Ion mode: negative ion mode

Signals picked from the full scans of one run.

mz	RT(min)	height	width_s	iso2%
301.034	5.10	2.7e2	4	-
546.014	5.10	2.7e2	4	-
551.016	5.10	2.1e2	6	-
574.973	5.10	1.8e2	6	-
591.984	5.10	1.7e2	4	-
589.984	5.10	1.7e2	3	-
505.023	5.10	1.5e2	4	-
586.985	5.10	1.4e2	4	-
300.027	5.10	1.3e2	4	-
548.017	5.10	8.5e1	4	-
442.186	5.10	8.0e1	3	-
670.954	5.10	7.5e1	5	-
463.092	5.10	6.8e1	6	-
570.970	5.10	6.6e1	4	-
617.973	5.10	5.3e1	4	-
985.260	5.12	8.0e2	4	-
461.068	5.12	2.9e1	7	-
533.165	5.17	3.9e2	4	-
158.892	5.20	3.5e1	119	-
698.161	5.24	5.5e2	5	-
699.174	5.24	1.8e2	5	-
700.160	5.24	1.2e2	5	-
1444.213	5.25	2.0e3	4	87
462.426	5.25	1.8e3	3	-
465.102	5.25	1.3e3	4	-
925.195	5.25	1.1e3	4	-
981.113	5.25	8.2e2	4	73
1448.211	5.25	7.7e2	4	-
478.090	5.25	7.6e2	7	-
542.054	5.25	5.7e2	4	-
978.107	5.25	5.5e2	4	-
466.098	5.25	4.0e2	4	-
589.978	5.25	3.7e2	4	48
587.975	5.25	2.8e2	4	-
586.977	5.25	2.7e2	4	-
980.102	5.25	2.3e2	6	-
588.974	5.25	2.2e2	5	-
947.171	5.25	2.0e2	4	-
583.979	5.25	1.8e2	4	-
480.089	5.25	1.6e2	6	-
